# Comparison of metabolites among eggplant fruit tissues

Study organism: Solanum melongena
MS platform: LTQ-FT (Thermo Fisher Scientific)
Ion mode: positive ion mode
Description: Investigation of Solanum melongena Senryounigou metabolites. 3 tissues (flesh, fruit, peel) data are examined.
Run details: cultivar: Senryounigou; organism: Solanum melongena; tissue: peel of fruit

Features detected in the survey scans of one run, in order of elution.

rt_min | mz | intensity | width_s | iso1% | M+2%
5.88 | 489.193 | 1.6e4 | 9 | - | -
5.88 | 399.145 | 1.2e4 | 9 | - | -
5.88 | 147.076 | 1.2e4 | 9 | - | -
5.91 | 293.146 | 4.9e4 | 9 | - | -
5.91 | 147.076 | 1.0e4 | 9 | - | -
5.91 | 293.152 | 7.9e3 | 9 | - | -
5.91 | 147.077 | 7.3e3 | 9 | - | -
5.91 | 810.417 | 4.5e3 | 11 | - | -
6.11 | 258.110 | 1.9e4 | 11 | - | -
6.11 | 258.113 | 4.7e3 | 11 | - | -
6.14 | 490.177 | 7.9e3 | 13 | - | -
6.17 | 363.069 | 4.3e3 | 6 | - | -
6.21 | 325.113 | 1.9e5 | 8 | 19 | 3
6.21 | 325.106 | 3.3e4 | 10 | 15 | -
6.21 | 649.218 | 2.6e4 | 8 | 25 | -
6.21 | 487.166 | 9.2e3 | 8 | - | -
6.21 | 162.554 | 7.7e3 | 8 | 26 | -
6.21 | 342.140 | 5.6e3 | 8 | - | -
6.21 | 326.120 | 5.5e3 | 10 | - | -
6.24 | 162.555 | 6.3e3 | 10 | 32 | -
6.39 | 1139.653 | 1.1e4 | 23 | 74 | 25
6.39 | 293.063 | 6.1e3 | 9 | - | -
6.43 | 381.079 | 3.9e4 | 19 | 10 | 6
6.43 | 381.085 | 5.9e3 | 19 | - | -
6.47 | 702.267 | 1.7e4 | 14 | 39 | -
6.47 | 723.196 | 1.7e4 | 14 | 24 | 7
6.47 | 360.150 | 1.6e4 | 14 | 11 | -
6.47 | 1065.311 | 5.0e3 | 14 | - | -
6.59 | 264.071 | 8.5e3 | 15 | 19 | -
6.80 | 571.235 | 7.5e3 | 8 | 17 | -
6.90 | 621.189 | 3.3e4 | 7 | - | -
6.90 | 607.209 | 8.2e3 | 7 | - | -
6.90 | 621.203 | 7.1e3 | 7 | - | -
6.90 | 1494.585 | 5.5e3 | 15 | - | -
6.93 | 638.216 | 1.3e4 | 10 | - | -
6.93 | 659.145 | 1.2e4 | 12 | 33 | -
7.20 | 235.181 | 4.7e3 | 20 | 14 | -
7.29 | 230.990 | 4.9e3 | 19 | - | -
7.43 | 376.038 | 8.3e3 | 461 | - | -
7.48 | 380.032 | 4.8e3 | 285 | - | -
7.53 | 235.181 | 5.3e3 | 29 | 18 | -
7.58 | 1139.655 | 1.0e4 | 139 | 76 | 26
8.17 | 235.181 | 4.7e3 | 51 | - | -
9.81 | 235.180 | 5.3e3 | 87 | - | -
10.07 | 235.181 | 4.4e3 | 21 | - | -
10.77 | 810.416 | 1.2e4 | 541 | - | -
11.39 | 235.181 | 4.7e3 | 29 | 17 | -
11.58 | 1102.704 | 5.4e3 | 454 | 56 | -
12.04 | 1238.788 | 5.0e3 | 14 | 73 | 29
12.18 | 284.099 | 1.4e4 | 8 | - | -
12.47 | 235.181 | 5.1e3 | 56 | - | -
12.52 | 1118.725 | 6.9e3 | 153 | 60 | -
12.87 | 286.092 | 6.9e3 | 15 | - | -
13.21 | 235.180 | 5.4e3 | 53 | - | -
13.49 | 253.155 | 9.9e3 | 13 | - | -
13.53 | 235.181 | 6.2e3 | 25 | 16 | -
13.75 | 251.139 | 1.2e4 | 10 | - | -
13.92 | 235.180 | 5.9e3 | 43 | - | -
14.42 | 645.314 | 7.1e3 | 13 | 38 | -
14.42 | 235.181 | 6.2e3 | 32 | 18 | -
14.42 | 380.032 | 4.9e3 | 105 | - | -
14.51 | 503.287 | 5.6e3 | 12 | - | -
14.66 | 251.139 | 9.2e4 | 9 | 4 | -
14.66 | 251.134 | 2.0e4 | 11 | 12 | -
14.66 | 251.130 | 1.5e4 | 9 | 8 | -
14.66 | 252.143 | 1.3e4 | 11 | - | -
14.66 | 1139.654 | 8.2e3 | 65 | 68 | -
14.66 | 125.568 | 5.7e3 | 9 | - | -
14.70 | 501.270 | 2.2e4 | 11 | 33 | -
14.70 | 251.132 | 1.4e4 | 11 | 13 | -
14.70 | 251.136 | 1.1e4 | 13 | 22 | -
14.70 | 251.143 | 1.1e4 | 11 | 20 | -
14.70 | 251.145 | 6.3e3 | 11 | - | -
14.70 | 125.569 | 6.0e3 | 11 | - | -
14.73 | 251.140 | 3.7e4 | 9 | 10 | -
14.85 | 235.180 | 6.7e3 | 38 | - | -
14.98 | 235.143 | 1.9e4 | 15 | - | -
15.03 | 583.277 | 8.3e3 | 18 | 40 | -
15.07 | 235.140 | 1.7e4 | 12 | - | -
15.07 | 235.137 | 1.0e4 | 9 | 14 | -
15.10 | 235.144 | 8.5e4 | 12 | 3 | -
15.10 | 469.281 | 3.9e4 | 9 | - | -
15.10 | 235.146 | 1.7e4 | 12 | 16 | -
15.10 | 236.148 | 1.2e4 | 12 | - | -
15.10 | 469.289 | 6.1e3 | 9 | - | -
15.10 | 487.255 | 5.0e3 | 22 | - | -
15.10 | 117.571 | 4.5e3 | 9 | - | -
15.27 | 1118.725 | 5.8e3 | 69 | - | -
15.27 | 380.032 | 4.9e3 | 46 | - | -
15.41 | 811.419 | 5.1e3 | 125 | - | -
15.54 | 235.180 | 7.5e3 | 65 | - | -
15.59 | 660.171 | 9.3e3 | 11 | 26 | -
15.68 | 298.097 | 1.1e4 | 10 | - | -
15.72 | 265.155 | 1.5e4 | 10 | - | -
15.72 | 659.725 | 1.2e4 | 7 | 70 | -
15.76 | 355.102 | 6.1e3 | 15 | - | -
15.76 | 609.266 | 4.6e3 | 12 | - | -
15.80 | 448.194 | 1.5e4 | 12 | - | -
15.83 | 472.245 | 5.0e3 | 14 | - | -
15.91 | 478.227 | 8.5e3 | 26 | - | -
